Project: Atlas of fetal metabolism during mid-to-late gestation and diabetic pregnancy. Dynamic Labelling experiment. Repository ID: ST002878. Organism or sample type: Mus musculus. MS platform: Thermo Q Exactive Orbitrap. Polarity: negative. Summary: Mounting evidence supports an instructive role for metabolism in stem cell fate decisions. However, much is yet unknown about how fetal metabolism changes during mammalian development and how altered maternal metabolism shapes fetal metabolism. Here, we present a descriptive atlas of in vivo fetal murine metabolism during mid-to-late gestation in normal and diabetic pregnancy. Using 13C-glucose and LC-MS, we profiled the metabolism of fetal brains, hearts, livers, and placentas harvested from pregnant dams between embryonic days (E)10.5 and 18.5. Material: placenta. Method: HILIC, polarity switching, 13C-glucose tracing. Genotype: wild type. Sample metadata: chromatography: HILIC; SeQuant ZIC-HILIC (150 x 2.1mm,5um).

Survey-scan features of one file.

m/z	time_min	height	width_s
92.0490	5.08	4.4e4	26
131.0331	5.08	4.0e4	57
223.0267	5.08	3.8e4	33
216.0237	5.08	2.7e4	13
184.9662	5.08	2.4e4	36
206.9484	5.08	2.3e4	23
376.1164	5.08	2.1e4	40
189.0390	5.08	1.5e4	13
326.0996	5.08	1.4e4	17
95.0235	5.08	1.1e4	30
181.0273	5.13	2.3e5	23
122.9659	5.13	1.5e5	40
131.0446	5.13	1.4e5	23
244.9044	5.13	1.2e5	30
222.0968	5.13	9.5e4	30
140.9765	5.13	8.7e4	40
172.9563	5.13	7.9e4	37
188.9378	5.13	7.0e4	27
310.8761	5.13	6.2e4	20
169.0005	5.13	5.1e4	23
366.8421	5.13	4.8e4	23
162.9587	5.13	4.4e4	20
228.9304	5.13	4.4e4	20
457.1542	5.13	4.1e4	32
231.9979	5.13	3.0e4	16
185.0420	5.13	3.0e4	29
212.0220	5.13	2.7e4	13
297.9697	5.13	2.5e4	13
375.8426	5.13	1.9e4	17
274.9652	5.13	1.7e4	13
446.0951	5.13	1.7e4	40
409.9289	5.13	1.6e4	17
138.0544	5.13	1.5e4	39
293.8973	5.13	1.4e4	13
166.9558	5.13	1.4e4	23
132.9218	5.13	1.3e4	17
109.9405	5.13	1.2e4	16
326.8499	5.19	9.5e4	27
166.0163	5.19	7.7e4	48
226.0376	5.19	7.1e4	49
199.0364	5.19	4.2e4	17
145.0493	5.19	3.4e4	62
280.1388	5.19	3.0e4	13
192.0052	5.19	3.0e4	20
201.0154	5.19	3.0e4	17
254.0882	5.19	2.0e4	13
337.1600	5.19	1.9e4	13
211.0380	5.19	1.7e4	17
309.8712	5.19	1.6e4	20
327.9836	5.19	1.4e4	23
328.8478	5.19	1.4e4	20
229.0704	5.19	1.1e4	17
139.0417	5.25	2.0e5	17
242.0769	5.25	2.0e5	20
270.0641	5.25	1.8e5	23
138.0383	5.25	1.4e5	17
137.0350	5.25	7.9e4	17
448.7874	5.25	3.8e4	20
220.0812	5.25	3.4e4	33
455.0952	5.25	3.4e4	29
229.0469	5.25	3.3e4	20
183.0396	5.25	3.1e4	20
206.9099	5.25	2.7e4	30
253.9048	5.25	2.2e4	23
341.1450	5.25	2.0e4	17
280.0329	5.25	1.9e4	14
336.0587	5.25	1.8e4	24
264.0590	5.25	1.7e4	17
278.0875	5.25	1.7e4	30
140.0336	5.25	1.6e4	14
504.7538	5.25	1.5e4	17
488.7796	5.25	1.3e4	13
228.0866	5.25	1.1e4	14
200.1721	5.25	1.1e4	20
145.9820	5.25	1.0e4	13
784.1465	5.30	2.1e5	17
260.8785	5.30	1.6e5	30
265.0430	5.30	7.3e4	20
281.0168	5.30	6.4e4	24
382.8160	5.30	5.9e4	23
178.9324	5.30	5.6e4	33
283.0672	5.30	5.5e4	23
255.0872	5.30	4.4e4	20
269.8789	5.30	3.6e4	30
127.0384	5.30	3.3e4	42
202.1181	5.30	2.8e4	27
262.8767	5.30	2.8e4	20
344.8215	5.30	2.2e4	23
124.0501	5.30	2.2e4	49
122.0343	5.30	1.2e4	23
586.6990	5.30	1.1e4	14
276.8523	5.36	1.2e5	27
300.0075	5.36	1.0e5	17
342.8236	5.36	1.0e5	27
358.7976	5.36	7.5e4	20
398.7898	5.36	5.0e4	23
464.7611	5.36	4.2e4	20
285.8527	5.36	3.3e4	20
480.7353	5.36	3.3e4	20
414.7639	5.36	3.0e4	17
186.1120	5.36	2.4e4	56
278.8511	5.36	2.2e4	20
187.9326	5.36	2.1e4	27
520.7272	5.36	1.9e4	14
360.7957	5.36	1.8e4	17
391.8165	5.36	1.7e4	20
325.8450	5.36	1.7e4	23
273.0274	5.36	1.7e4	13
156.9504	5.42	1.1e5	36
277.0850	5.42	1.1e5	33
302.0053	5.42	1.0e5	17
222.8839	5.42	9.3e4	30
270.9447	5.42	8.2e4	17
272.9427	5.42	8.0e4	17
103.0021	5.42	7.9e4	29
133.0125	5.42	5.7e4	36
292.8263	5.42	4.4e4	20
172.0225	5.42	2.1e4	13
266.0093	5.42	1.9e4	37
231.0197	5.42	1.7e4	33
320.8421	5.42	1.5e4	17
128.0701	5.47	1.4e5	23
163.0231	5.47	6.0e4	23
339.9588	5.47	5.4e4	13
214.1071	5.47	4.7e4	29
355.9330	5.47	4.1e4	13
143.0446	5.47	4.1e4	20
187.9963	5.47	3.0e4	13
323.9852	5.47	3.0e4	13
165.0754	5.47	2.4e4	27
334.8107	5.47	1.9e4	17
258.1810	5.47	1.8e4	13
258.0137	5.53	1.3e5	16
273.9877	5.53	8.8e4	13
180.0716	5.53	6.8e4	13
294.8179	5.53	6.0e4	16
348.0853	5.53	5.6e4	16
194.0667	5.53	5.0e4	19
174.1119	5.53	4.6e4	33
124.9864	5.53	4.4e4	57
391.1525	5.53	4.3e4	13
278.8441	5.53	4.1e4	39
269.0534	5.53	4.0e4	13
180.0757	5.53	3.3e4	13
242.0396	5.53	3.0e4	13
233.0764	5.53	2.9e4	16
196.8986	5.53	2.8e4	23
107.0487	5.53	2.8e4	26
280.8417	5.53	2.3e4	17
174.0392	5.58	2.2e5	26
238.0238	5.58	1.8e5	13
255.9952	5.58	1.8e5	13
164.0371	5.58	1.5e5	16
119.0486	5.58	1.0e5	16
275.9796	5.58	1.0e5	10
240.0208	5.58	6.4e4	13
299.0616	5.58	6.1e4	20
244.9681	5.58	5.9e4	19
135.0434	5.58	5.4e4	38
258.0736	5.58	2.1e4	30
126.9034	5.58	1.5e4	62
167.0253	5.63	1.9e5	16
187.1072	5.63	1.8e5	20
166.0117	5.63	1.3e5	16
245.1129	5.63	9.2e4	26
167.0099	5.63	9.1e4	13
278.9082	5.63	8.6e4	13
154.0162	5.63	8.2e4	10
260.9421	5.63	7.6e4	16
165.0038	5.63	5.9e4	16
114.0579	5.63	4.1e4	22
177.0390	5.63	3.9e4	16
220.9914	5.63	3.7e4	16
211.0821	5.63	3.3e4	19
152.9941	5.63	3.3e4	26
224.0550	5.63	2.8e4	10
157.0101	5.63	2.3e4	30
240.9522	5.69	2.2e5	9
196.0634	5.69	2.1e5	13
191.0545	5.69	1.8e5	16
239.0022	5.69	1.6e5	13
373.0033	5.69	1.2e5	9
192.9870	5.69	1.2e5	13
208.9610	5.69	1.0e5	13
172.9841	5.69	6.9e4	19
96.0187	5.69	4.2e4	13
228.0077	5.69	3.5e4	16
114.0497	5.69	3.2e4	16
201.1230	5.69	3.0e4	16
159.0759	5.69	2.8e4	20
224.0115	5.69	2.8e4	20
135.8931	5.69	2.7e4	13
148.9509	5.69	2.0e4	128
107.0428	5.69	1.8e4	59
99.0072	5.74	2.1e5	23
96.9682	5.74	2.0e5	16
92.9312	5.74	2.0e5	16
113.9502	5.74	1.8e5	16
96.9205	5.74	1.4e5	13
184.8299	5.74	1.3e5	10
102.0181	5.74	1.3e5	19
117.0177	5.74	1.3e5	19
182.8330	5.74	1.2e5	10
258.7630	5.74	1.2e5	10
168.8558	5.74	1.0e5	13
318.7181	5.74	9.4e4	10
98.9652	5.74	9.1e4	13
166.8591	5.74	9.1e4	10
318.0594	5.74	8.8e4	10
132.8662	5.74	8.3e4	26
242.7890	5.74	8.0e4	13
187.0362	5.74	7.0e4	13
135.0231	5.74	6.6e4	13
156.9060	5.74	6.2e4	23
112.9864	5.74	6.2e4	55
115.9472	5.74	6.2e4	13
136.8900	5.74	6.0e4	16
131.0446	5.74	5.9e4	19
74.9604	5.74	5.6e4	16
174.8773	5.74	5.4e4	19
294.9918	5.74	5.1e4	13
114.0586	5.74	5.0e4	19
134.8634	5.74	4.7e4	26
130.0395	5.74	4.7e4	37
173.0806	5.74	4.0e4	22
158.0807	5.74	3.6e4	29
144.0003	5.74	3.4e4	32
470.2231	5.74	3.4e4	26
115.0514	5.74	3.2e4	26
144.0286	5.74	3.0e4	36
76.9574	5.74	2.7e4	13
417.1779	5.74	2.6e4	23
161.0075	5.74	2.5e4	22
136.8614	5.74	2.5e4	19
214.8647	5.74	2.3e4	16
152.0700	5.74	2.2e4	131
250.1436	5.74	1.5e4	86
134.9241	5.80	2.2e5	22
172.8799	5.80	1.5e5	19
310.7924	5.80	8.5e4	13
228.8465	5.80	8.2e4	10
136.9210	5.80	7.9e4	19
212.8726	5.80	7.5e4	23
332.1237	5.80	6.9e4	16
172.0130	5.80	5.9e4	13
142.0493	5.80	5.1e4	37
230.8439	5.80	3.9e4	10
191.0658	5.80	3.6e4	16
214.8700	5.80	2.8e4	23
133.0504	5.80	1.7e4	19
214.0108	5.85	1.5e5	10
282.9978	5.85	1.4e5	13
320.0387	5.85	1.0e5	13
114.0504	5.85	6.0e4	19
312.7898	5.85	5.0e4	22
267.0239	5.85	4.1e4	13
168.0802	5.85	1.7e4	46
298.0223	5.85	1.6e4	16
156.9504	5.90	2.0e5	24
260.8785	5.90	1.7e5	15
342.8236	5.90	1.2e5	12
430.7374	5.90	1.1e5	15
376.7693	5.90	1.1e5	21
200.9403	5.90	1.1e5	24
278.8504	5.90	1.0e5	18
496.7091	5.90	9.3e4	9
360.7955	5.90	9.0e4	18
125.0341	5.90	5.9e4	22
357.7926	5.90	5.4e4	12
144.0649	5.90	5.3e4	31
161.9557	5.90	4.9e4	24
203.9068	5.90	4.5e4	15
432.7349	5.90	4.4e4	12
436.7716	5.90	3.5e4	15
227.1022	5.90	3.0e4	83
287.8505	5.90	2.9e4	15
96.9875	5.90	2.5e4	25
357.1398	5.90	2.2e4	13
336.8159	5.95	1.9e5	24
211.0474	5.95	1.8e5	15
193.0702	5.95	9.4e4	21
131.0810	5.95	7.2e4	12
140.9379	5.95	6.4e4	21
320.8418	5.95	5.7e4	21
498.7846	5.95	5.4e4	18
138.0180	5.95	5.0e4	174
234.0607	5.95	4.4e4	15
195.0730	5.95	4.2e4	18
98.9471	5.95	4.1e4	15
303.8247	5.95	4.1e4	18
218.9124	5.95	3.7e4	15
209.0286	6.00	1.3e5	18
416.8393	6.00	9.3e4	18
514.7573	6.00	5.9e4	14
327.0852	6.00	5.8e4	15
206.0290	6.00	4.4e4	15
258.0276	6.00	4.2e4	15
72.9916	6.00	4.0e4	25
460.8289	6.00	2.9e4	14
97.0255	6.05	1.5e5	21
123.0047	6.05	7.8e4	18
344.8990	6.05	7.8e4	14
254.8704	6.05	5.9e4	24
362.8711	6.05	5.6e4	18
262.9538	6.05	5.2e4	18
266.0094	6.05	4.5e4	21
500.8602	6.05	3.9e4	11
278.9278	6.10	2.3e5	21
240.9719	6.10	2.1e5	21
185.0053	6.10	1.8e5	17
165.9895	6.10	1.7e5	17
222.9611	6.10	1.6e5	17
362.9485	6.10	1.6e5	17
378.8447	6.10	1.4e5	23
217.0313	6.10	9.0e4	11
432.8130	6.10	8.9e4	18
178.9710	6.10	8.6e4	14
287.9282	6.10	8.4e4	18
438.8468	6.10	8.3e4	18
74.9662	6.10	8.1e4	33
303.9018	6.10	7.7e4	17
383.2015	6.10	7.5e4	11
402.1153	6.10	7.3e4	11
440.9224	6.10	7.3e4	11
495.9406	6.10	6.9e4	14
380.9201	6.10	6.9e4	14
296.9000	6.10	6.3e4	17
476.8023	6.10	6.1e4	18
340.8890	6.10	5.6e4	11
418.9146	6.10	5.4e4	11
210.8806	6.10	5.2e4	18
158.1237	6.10	4.9e4	14
118.9622	6.10	4.7e4	27
482.0423	6.10	4.6e4	11
276.9485	6.10	4.5e4	11
166.9735	6.10	3.2e4	18
340.9664	6.14	2.3e5	14
544.3060	6.14	2.3e5	14
203.1022	6.14	2.2e5	17
119.0333	6.14	2.2e5	14
239.0313	6.14	2.0e5	14
130.0494	6.14	2.0e5	29
362.0841	6.14	2.0e5	14
358.0296	6.14	2.0e5	20
395.9852	6.14	1.9e5	17
220.0813	6.14	1.9e5	14
296.9771	6.14	1.9e5	14
481.1783	6.14	1.9e5	14
320.0737	6.14	1.7e5	20
498.0164	6.14	1.7e5	14
521.2089	6.14	1.7e5	14
311.1072	6.14	1.6e5	14
183.0258	6.14	1.6e5	17
507.1570	6.14	1.5e5	9
181.0467	6.14	1.5e5	17
206.1019	6.14	1.4e5	17
204.0864	6.14	1.4e5	20
460.0607	6.14	1.4e5	14
100.0388	6.14	1.4e5	14
112.9994	6.14	1.3e5	20
330.0789	6.14	1.3e5	11
457.9853	6.14	1.3e5	23
285.5352	6.14	1.2e5	14
381.2222	6.14	1.2e5	17
144.9738	6.14	1.2e5	42
139.0359	6.14	1.1e5	17
398.0604	6.14	1.1e5	14
423.2329	6.14	1.0e5	14
226.9947	6.14	1.0e5	11
210.0371	6.14	9.9e4	11
282.0137	6.14	9.8e4	23
245.0056	6.14	9.6e4	12
194.9455	6.14	9.6e4	17
351.9956	6.14	9.5e4	20
153.0307	6.14	9.3e4	14
236.9560	6.14	8.8e4	14
610.0329	6.14	8.6e4	14
505.1784	6.14	8.5e4	12
281.0034	6.14	8.5e4	14
150.0156	6.14	8.4e4	17
223.0575	6.14	8.4e4	14
327.1580	6.14	8.4e4	17
376.9428	6.14	7.7e4	14
86.0232	6.14	6.5e4	23
258.9441	6.14	6.5e4	17
278.9667	6.14	6.1e4	11
306.0405	6.14	6.1e4	14
380.0115	6.14	6.0e4	11
237.0996	6.14	5.8e4	17
292.9224	6.14	5.3e4	14
336.0217	6.14	5.3e4	11
314.0403	6.14	5.2e4	14
302.9334	6.14	4.7e4	14
416.8778	6.14	4.6e4	11
322.9173	6.14	4.0e4	14
479.9666	6.14	3.6e4	14
478.8007	6.14	3.2e4	14
116.0337	6.19	2.2e5	20
293.9177	6.19	2.1e5	9
210.9999	6.19	2.0e5	12
